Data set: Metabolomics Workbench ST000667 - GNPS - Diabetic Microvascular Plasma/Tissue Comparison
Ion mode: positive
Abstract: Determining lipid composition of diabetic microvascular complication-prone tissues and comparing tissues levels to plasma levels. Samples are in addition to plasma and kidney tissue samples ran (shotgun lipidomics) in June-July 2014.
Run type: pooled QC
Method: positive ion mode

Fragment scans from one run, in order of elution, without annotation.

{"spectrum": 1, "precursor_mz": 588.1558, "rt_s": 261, "mass": [588.1558, 571.1219, 569.9091, 553.1086, 505.9364, 493.0872, 481.0978, 481.0801, 481.0687, 477.0558, 465.0539, 415.0378, 406.9890, 403.0440, 394.0682, 388.9760, 344.9771, 341.0182, 326.9612, 197.0775, 135.0634, 73.0492], "RelativeIntensity": [779, 126, 57, 124, 71, 599, 122, 130, 35, 999, 29, 905, 48, 96, 47, 156, 137, 102, 724, 56, 592, 81]}

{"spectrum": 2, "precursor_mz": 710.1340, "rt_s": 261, "mass": [693.1291, 693.1080, 675.0994, 674.5208, 661.0578, 615.0918, 615.0573, 615.0139, 599.0362, 598.9861, 587.0317, 537.0218, 525.0177, 524.9958, 463.0192, 462.9939, 437.8994, 197.0810, 147.0456, 135.0617, 75.0275, 59.0654], "RelativeIntensity": [270, 367, 478, 20, 203, 98, 316, 39, 779, 32, 38, 999, 322, 48, 34, 107, 66, 303, 29, 414, 66, 24]}

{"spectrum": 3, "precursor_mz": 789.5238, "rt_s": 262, "mass": [789.5326, 770.1609, 736.1972, 729.2249, 669.2183, 665.1682, 595.2292, 476.0004, 450.9784, 401.1896, 401.1754, 219.1745, 197.0765, 195.0361, 184.0706, 59.0700, 59.0640], "RelativeIntensity": [999, 50, 174, 162, 31, 155, 59, 26, 64, 24, 12, 27, 17, 199, 57, 23, 83]}

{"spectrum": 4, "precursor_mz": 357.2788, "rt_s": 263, "mass": [357.2749, 340.3523, 340.3382, 296.9584, 293.2236, 255.0157, 217.0169, 187.1411, 147.1149, 133.0977, 81.0730, 59.0623], "RelativeIntensity": [999, 202, 116, 270, 161, 100, 386, 43, 190, 109, 28, 72]}

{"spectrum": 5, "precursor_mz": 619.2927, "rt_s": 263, "mass": [619.2907, 575.2695, 476.9224, 390.9027], "RelativeIntensity": [999, 123, 28, 25]}

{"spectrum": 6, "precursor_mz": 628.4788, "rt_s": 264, "mass": [628.4808, 611.4420, 611.4136, 593.1684, 593.1413, 584.2474, 577.1328, 569.3604, 503.1055, 485.3432, 445.1131, 431.0725, 429.0900, 415.2388, 415.0470, 389.1092, 371.1008, 359.0322, 355.0711, 341.0183, 297.0863, 285.0084, 281.0533, 266.9993, 223.0641, 207.0356, 177.0909, 133.0642], "RelativeIntensity": [999, 37, 47, 29, 58, 36, 28, 42, 62, 32, 205, 31, 103, 100, 54, 41, 552, 42, 549, 105, 72, 45, 153, 114, 122, 36, 305, 41]}

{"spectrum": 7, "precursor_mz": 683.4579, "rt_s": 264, "mass": [666.3469, 642.2635, 623.2286, 563.2719, 546.2562, 545.2407, 532.2752, 531.2777, 442.1946, 441.1871, 412.1814, 280.1253, 238.1617, 237.1598, 195.0336, 133.0645, 120.0929, 119.0858, 59.0697, 59.0647], "RelativeIntensity": [999, 229, 75, 143, 528, 281, 973, 69, 127, 285, 245, 76, 93, 278, 378, 424, 132, 453, 46, 93]}

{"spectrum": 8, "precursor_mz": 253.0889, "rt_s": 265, "mass": [253.0891, 195.0359, 152.9885, 134.9793, 116.9683, 114.9528, 88.9377, 59.0630], "RelativeIntensity": [130, 999, 36, 64, 717, 26, 22, 386]}

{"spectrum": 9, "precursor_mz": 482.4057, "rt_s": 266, "mass": [482.4005, 465.3903, 465.3813, 465.3689, 447.4171, 441.2957, 422.3465, 378.0156, 362.2882, 283.1754, 275.0163, 239.1512, 223.0612, 205.1870, 195.0368, 177.1140, 133.0934, 133.0856, 89.0756, 89.0621], "RelativeIntensity": [999, 110, 48, 18, 18, 79, 31, 30, 39, 681, 17, 32, 53, 22, 14, 34, 49, 85, 24, 95]}

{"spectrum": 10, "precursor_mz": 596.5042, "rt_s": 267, "mass": [596.5113, 579.4826, 579.4585, 579.1037, 578.4670, 561.4832, 561.4540, 554.2540, 540.2687, 536.2790, 536.2587, 535.2565, 477.4152, 477.3934, 432.2698, 402.2248, 365.2465, 269.2657, 195.1334, 195.0335, 186.0804, 184.0731, 177.1129, 151.0408, 89.0630, 59.0629], "RelativeIntensity": [999, 459, 197, 197, 49, 194, 485, 193, 95, 142, 773, 142, 134, 268, 170, 164, 156, 67, 57, 143, 84, 240, 54, 25, 19, 79]}

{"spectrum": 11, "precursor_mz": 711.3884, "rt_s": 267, "mass": [711.3886, 694.1164, 676.0986, 616.0686, 616.0411, 615.0629, 604.0333, 600.0352, 599.0330, 588.0327, 587.0460, 582.2408, 538.0175, 537.0082, 526.0141, 525.9880, 525.0064, 464.0060, 463.0045, 447.9763, 402.9659, 215.0865, 198.0826, 197.0779, 136.0639, 135.0622, 75.0265, 59.0626], "RelativeIntensity": [999, 254, 268, 194, 19, 30, 23, 430, 88, 58, 29, 15, 322, 95, 99, 12, 23, 80, 26, 15, 14, 27, 43, 98, 44, 159, 14, 53]}

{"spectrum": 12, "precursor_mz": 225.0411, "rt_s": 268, "mass": [222.8907, 222.7844, 210.9964, 209.0223, 209.0108, 208.1361, 207.0333, 192.9832, 190.9992, 180.9967, 165.0011, 164.9835, 151.0254, 141.0328, 123.9653, 98.9854, 98.9755], "RelativeIntensity": [77, 51, 100, 74, 310, 99, 999, 490, 599, 23, 154, 22, 126, 20, 38, 51, 51]}

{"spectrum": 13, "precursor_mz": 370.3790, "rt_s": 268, "mass": [370.3762, 353.3488, 335.3334, 325.3153, 312.3235, 283.2632, 59.0638], "RelativeIntensity": [465, 83, 63, 22, 156, 42, 999]}

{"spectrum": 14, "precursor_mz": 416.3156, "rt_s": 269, "mass": [399.3347, 399.3100, 399.2502, 381.3129, 356.1163, 343.2293, 343.2119, 327.9641, 311.9379, 299.1657, 287.1649, 255.1959, 199.0695, 193.1196, 191.1430, 135.0800, 129.0618, 113.0973, 107.0492, 104.9937], "RelativeIntensity": [188, 176, 999, 103, 100, 202, 261, 107, 156, 153, 229, 56, 83, 74, 252, 448, 87, 94, 37, 54]}

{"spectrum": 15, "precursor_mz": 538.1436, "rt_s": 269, "mass": [538.1425, 521.1180, 503.1069, 415.0374, 299.0617, 297.0830, 281.0513, 265.0173, 225.0430, 223.0636, 209.0117, 207.0321, 190.9986], "RelativeIntensity": [233, 344, 107, 34, 353, 98, 800, 23, 188, 999, 54, 343, 21]}

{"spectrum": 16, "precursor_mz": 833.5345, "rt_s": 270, "mass": [833.5449, 816.5328, 816.4998, 771.3276, 760.4589, 738.0735, 738.0247, 722.0239, 722.0063, 709.2937, 704.3887, 686.3730, 674.4973, 669.2806, 660.0038, 659.9738, 658.9896, 648.3165, 647.9823, 581.9587, 524.2708, 486.2209, 380.1729, 355.0771, 219.1745, 195.0425, 184.0704, 163.1123], "RelativeIntensity": [999, 44, 98, 60, 30, 118, 15, 141, 78, 43, 303, 81, 14, 14, 195, 70, 28, 138, 28, 66, 37, 52, 32, 41, 245, 46, 22, 76]}

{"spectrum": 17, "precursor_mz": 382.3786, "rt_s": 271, "mass": [382.3741, 365.3438, 235.9408, 59.0610, 55.0562], "RelativeIntensity": [999, 250, 201, 63, 24]}

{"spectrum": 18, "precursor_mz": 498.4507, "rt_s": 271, "mass": [498.4504, 463.4451, 463.1043, 438.3182, 438.2964, 436.3128, 396.3082, 394.2931, 390.9792, 378.3081, 378.2776, 377.2931, 376.2932, 372.9725, 190.1590, 85.0303], "RelativeIntensity": [999, 82, 109, 633, 119, 185, 138, 188, 125, 49, 196, 98, 122, 280, 17, 47]}

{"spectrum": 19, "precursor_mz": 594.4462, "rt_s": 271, "mass": [594.4496, 552.3139, 534.2761, 475.0134, 429.0951, 274.9776, 256.9639, 184.0732, 125.0022], "RelativeIntensity": [999, 170, 242, 119, 38, 75, 334, 420, 30]}

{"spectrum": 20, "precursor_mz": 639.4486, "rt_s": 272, "mass": [639.4458, 622.2045, 606.1619, 604.1953, 588.1771, 535.2772, 430.0869, 429.0904, 360.0296, 359.0255, 342.0182, 341.0202, 325.9881, 302.0841, 219.1737], "RelativeIntensity": [46, 223, 70, 999, 36, 53, 609, 233, 61, 38, 293, 232, 23, 29, 66]}

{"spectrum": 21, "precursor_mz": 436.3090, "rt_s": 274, "mass": [436.3089, 394.2983, 392.2786, 376.2885, 375.9866, 375.0977, 374.2784, 98.9751], "RelativeIntensity": [999, 240, 16, 536, 12, 23, 98, 14]}

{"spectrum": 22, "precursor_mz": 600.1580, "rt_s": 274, "mass": [600.1653, 583.1358, 565.0586, 505.0921, 493.0841, 489.0541, 477.0575, 419.0182, 418.9936, 415.0393, 415.0257, 400.9845, 399.6865, 343.0839, 343.0262, 326.9681, 283.0316, 266.9987, 262.9862, 225.0502, 225.0354, 223.0661, 207.0333, 135.0702, 73.0472], "RelativeIntensity": [395, 34, 33, 641, 152, 976, 137, 29, 221, 256, 57, 999, 28, 39, 90, 101, 23, 57, 62, 21, 21, 225, 114, 117, 54]}

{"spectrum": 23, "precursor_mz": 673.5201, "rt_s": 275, "mass": [673.5240, 184.0732], "RelativeIntensity": [999, 601]}

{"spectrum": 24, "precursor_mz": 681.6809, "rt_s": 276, "mass": [681.6806, 621.3069, 344.3491], "RelativeIntensity": [226, 53, 999]}

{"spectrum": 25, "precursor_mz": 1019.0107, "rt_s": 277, "mass": [1019.0250, 681.6822, 681.3689, 680.3862, 679.3510, 344.3500, 343.3471, 338.3367], "RelativeIntensity": [113, 779, 45, 23, 35, 999, 46, 20]}

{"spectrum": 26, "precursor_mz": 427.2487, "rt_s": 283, "mass": [427.2503, 329.1331, 304.9183, 281.0641, 265.0627, 263.0732, 263.0578, 261.0843, 247.0656, 210.9981, 196.9742, 194.9976, 192.9903, 180.9788, 178.9995, 164.9825, 59.0634], "RelativeIntensity": [999, 29, 9, 18, 17, 9, 26, 43, 83, 38, 70, 119, 15, 50, 240, 120, 8]}

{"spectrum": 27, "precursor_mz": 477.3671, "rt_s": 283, "mass": [417.1587, 361.0957, 343.0849, 335.1771, 305.0342, 297.1259, 279.1139, 271.2045, 243.1727, 241.0627, 223.0515, 215.1429, 213.1632, 205.0421, 193.0406, 159.0798, 147.1167, 147.0200, 57.0723], "RelativeIntensity": [999, 465, 21, 666, 200, 28, 374, 233, 51, 31, 232, 144, 47, 27, 34, 38, 31, 20, 35]}

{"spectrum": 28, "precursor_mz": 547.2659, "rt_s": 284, "mass": [547.2707, 487.0443, 427.0235, 427.0026, 59.0634], "RelativeIntensity": [999, 56, 35, 211, 191]}

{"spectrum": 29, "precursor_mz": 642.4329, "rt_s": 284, "mass": [642.4347, 625.4508, 625.4086, 625.3205, 624.3245, 624.3033, 569.2546, 567.2476, 513.2009, 512.1909, 511.1979, 510.1725, 505.3458, 487.3424, 457.1326, 456.1212, 385.3001, 239.2401, 119.0842], "RelativeIntensity": [253, 23, 238, 999, 28, 32, 126, 33, 117, 112, 54, 22, 160, 56, 22, 68, 138, 32, 43]}

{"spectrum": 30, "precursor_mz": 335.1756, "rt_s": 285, "mass": [335.1751, 293.0038, 283.1574, 281.1298, 279.1212, 271.2041, 256.9676, 243.1720, 223.0502, 215.1423, 205.0491, 195.0344, 193.0351, 149.0275, 121.1012], "RelativeIntensity": [999, 17, 102, 51, 151, 99, 24, 71, 105, 81, 29, 14, 42, 37, 17]}

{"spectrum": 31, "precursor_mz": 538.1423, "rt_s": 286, "mass": [538.1407, 521.1665, 521.1174, 503.1039, 503.0781, 431.0693, 415.0471, 415.0312, 400.9925, 400.9823, 384.9462, 344.9806, 341.0142, 326.9734, 299.0651, 297.0877, 297.0750, 281.0517, 280.1569, 265.0182, 239.1027, 225.0423, 223.0636, 209.0109, 207.0337, 149.0426, 147.0646, 73.0471], "RelativeIntensity": [288, 33, 999, 214, 21, 30, 67, 87, 65, 101, 42, 35, 26, 95, 390, 88, 25, 876, 56, 58, 22, 125, 612, 28, 221, 62, 60, 20]}

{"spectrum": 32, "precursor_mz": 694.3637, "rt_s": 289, "mass": [694.3741, 621.3093, 579.5219, 565.2501, 509.1847, 453.1323, 433.1558, 335.1797, 279.1172, 271.2039], "RelativeIntensity": [246, 999, 31, 66, 121, 52, 51, 45, 24, 25]}

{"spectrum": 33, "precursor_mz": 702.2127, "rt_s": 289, "mass": [702.2122, 685.1891, 667.1753, 651.1431, 519.1369, 503.1064, 463.1308, 445.1195, 429.0886, 415.0371, 371.1015, 359.0297, 355.0705, 341.0188, 315.0927, 299.0623, 297.0828, 285.0096, 281.0519, 268.9796, 266.9998, 225.0437, 223.0639, 221.0845, 207.0328, 149.0453, 73.0489], "RelativeIntensity": [685, 33, 196, 30, 62, 35, 25, 628, 735, 21, 925, 81, 999, 427, 50, 63, 180, 51, 293, 31, 155, 24, 265, 24, 46, 37, 27]}

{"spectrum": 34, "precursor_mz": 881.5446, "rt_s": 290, "mass": [696.5040, 695.5012], "RelativeIntensity": [999, 126]}

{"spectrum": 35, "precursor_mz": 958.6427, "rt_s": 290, "mass": [958.6428, 621.3046, 565.2485, 509.1785, 453.1275, 338.3405], "RelativeIntensity": [698, 999, 77, 72, 35, 767]}

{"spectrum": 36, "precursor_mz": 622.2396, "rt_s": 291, "mass": [620.3202, 566.2509, 565.2480, 510.1892, 509.1854, 454.1264, 453.1227, 434.1585, 433.1553, 398.0645, 397.0608, 336.1802, 335.1779, 297.1263, 280.1185, 279.1153, 272.2093, 271.2057, 243.1750, 241.0632, 224.0556, 223.0521, 216.1476, 215.1436], "RelativeIntensity": [25, 703, 170, 999, 448, 278, 178, 63, 58, 42, 49, 158, 128, 23, 119, 169, 107, 88, 20, 26, 89, 211, 35, 48]}

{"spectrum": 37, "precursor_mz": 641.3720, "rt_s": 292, "mass": [624.3190, 623.3163, 568.2567, 567.2535, 512.1924, 511.1912, 510.1863, 456.1295, 455.1295], "RelativeIntensity": [999, 95, 137, 51, 152, 107, 26, 29, 30]}

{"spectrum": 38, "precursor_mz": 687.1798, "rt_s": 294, "mass": [687.1882, 646.3204, 646.2959, 645.3173, 644.2853, 627.3541, 627.3192, 431.0772, 429.0840, 372.1005, 371.1102, 357.0730, 356.0731, 355.0804, 343.0126, 342.0187, 299.0858, 268.0071, 207.0326, 184.0744, 147.0633], "RelativeIntensity": [801, 66, 372, 999, 124, 98, 505, 135, 54, 219, 125, 289, 49, 49, 48, 168, 157, 21, 75, 123, 79]}

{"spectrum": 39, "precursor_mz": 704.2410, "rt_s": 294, "mass": [687.1862, 669.1733, 521.1383, 447.1179, 446.1213, 445.1193, 431.0868, 430.0896, 429.0891, 373.0999, 372.1015, 371.1010, 357.0686, 356.0713, 355.0708, 343.0151, 342.0183, 341.0189, 299.0767, 297.0838, 283.0498, 282.0523, 281.0519, 268.9980, 266.9999, 225.0621, 224.0649, 223.0638], "RelativeIntensity": [97, 461, 89, 911, 275, 403, 883, 285, 395, 962, 474, 784, 999, 523, 851, 416, 191, 313, 171, 164, 185, 117, 268, 138, 152, 151, 90, 307]}

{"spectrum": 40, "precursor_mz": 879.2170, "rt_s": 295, "mass": [879.2191, 695.5176, 694.4730, 693.4710, 643.2896, 621.3046, 505.2299, 490.9399, 283.0229, 259.0732, 207.9963, 195.0355, 184.0730], "RelativeIntensity": [217, 75, 343, 86, 72, 81, 37, 108, 137, 288, 94, 999, 66]}

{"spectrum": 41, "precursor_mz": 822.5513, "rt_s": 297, "mass": [822.5616, 819.9031, 805.5317, 804.5587, 804.5174, 787.5270, 787.4846, 787.0942, 760.4218, 643.2833, 638.3433, 621.3371, 621.3090, 569.3381, 489.0596, 415.0255, 388.2866, 371.0884, 355.0778, 350.1670, 337.2691, 201.0730, 184.0737], "RelativeIntensity": [999, 28, 20, 243, 7, 35, 16, 27, 15, 11, 28, 14, 17, 7, 9, 11, 8, 5, 10, 5, 18, 8, 128]}

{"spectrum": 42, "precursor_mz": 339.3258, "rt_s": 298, "mass": [322.3213, 322.2402, 279.0948, 279.0781, 278.9995, 267.2686, 256.9675, 237.0299, 219.0553, 219.0269, 219.0145, 194.9622, 177.0079, 159.0342, 158.9961, 153.1628, 137.1283, 123.1178, 116.9871, 114.9597, 111.1146, 98.9764, 95.0879, 85.1045, 83.0906, 81.0681, 59.0620, 57.0738], "RelativeIntensity": [82, 82, 77, 84, 92, 507, 346, 85, 265, 282, 255, 64, 287, 90, 999, 91, 65, 191, 89, 103, 77, 576, 123, 81, 126, 101, 72, 187]}

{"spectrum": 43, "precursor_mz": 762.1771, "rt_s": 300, "mass": [745.1844, 745.1426, 727.2092, 727.1444, 711.1129, 653.1345, 637.0915, 579.1041, 563.0670, 549.0154, 534.9845, 505.0849, 489.0624, 475.0143, 431.0704, 429.0897, 415.0374, 400.9852, 371.1033, 355.0710, 343.0004, 341.0196, 326.9595, 281.0538, 266.9920, 223.0621, 207.0280, 184.0753], "RelativeIntensity": [146, 122, 69, 999, 54, 91, 58, 328, 106, 206, 47, 372, 450, 89, 153, 277, 428, 298, 231, 710, 57, 259, 81, 220, 73, 91, 51, 52]}

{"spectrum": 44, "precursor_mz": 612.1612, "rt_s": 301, "mass": [612.1605, 595.1364, 373.0798, 371.1008, 355.0702, 299.0617, 297.0825, 285.0103, 281.0513, 268.9776, 266.9993, 265.0204, 225.0443, 223.0642, 207.0321], "RelativeIntensity": [716, 177, 64, 389, 999, 282, 451, 38, 915, 21, 113, 24, 44, 244, 81]}

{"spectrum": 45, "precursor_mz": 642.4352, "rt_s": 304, "mass": [642.4356, 625.4120, 625.3214, 607.3998, 584.1178, 566.0795, 505.3528, 503.3329, 385.3064, 385.2851, 372.0575, 371.0619, 195.0331, 111.0485, 105.0689], "RelativeIntensity": [420, 999, 53, 28, 28, 43, 124, 32, 28, 22, 85, 44, 63, 27, 98]}

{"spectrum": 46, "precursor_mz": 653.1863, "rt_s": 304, "mass": [653.1938, 458.4130, 59.0628], "RelativeIntensity": [999, 127, 270]}

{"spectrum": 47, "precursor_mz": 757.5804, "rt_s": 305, "mass": [757.5888, 697.5250, 638.4761, 630.4492, 571.3665, 514.4545, 282.2797, 184.0676, 59.0616], "RelativeIntensity": [999, 267, 41, 20, 39, 64, 48, 11, 49]}

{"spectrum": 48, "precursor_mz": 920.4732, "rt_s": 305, "mass": [920.4785, 903.5481, 861.9796, 860.2856, 857.4628, 833.4451, 799.4875, 771.5253, 726.5071, 691.2986, 687.3857, 654.7057, 505.2006, 503.1682, 219.1718, 203.1223, 184.0753], "RelativeIntensity": [999, 83, 54, 27, 40, 409, 39, 64, 37, 48, 24, 35, 976, 21, 27, 20, 25]}

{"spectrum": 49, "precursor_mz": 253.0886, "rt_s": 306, "mass": [253.0900, 195.0365, 152.9888, 134.9789, 116.9687, 114.9522, 88.9374, 59.0634], "RelativeIntensity": [109, 999, 24, 60, 660, 25, 22, 390]}

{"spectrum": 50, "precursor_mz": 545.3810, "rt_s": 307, "mass": [528.3809, 467.3404, 397.0187, 354.9892, 298.9861, 290.9885, 59.0619], "RelativeIntensity": [797, 375, 690, 653, 449, 296, 999]}

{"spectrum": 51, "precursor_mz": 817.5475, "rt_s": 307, "mass": [817.5486, 800.5200, 783.5317, 755.4346, 744.4578, 726.4506, 713.4890, 688.3942, 632.3312, 582.3525, 576.2718, 526.2903, 508.2891, 470.2304, 364.1874, 346.1727, 308.1251, 235.1680, 219.1747, 184.0746, 179.1070, 163.1113], "RelativeIntensity": [999, 266, 17, 11, 216, 10, 10, 419, 109, 101, 36, 118, 9, 149, 63, 20, 30, 17, 315, 12, 159, 61]}
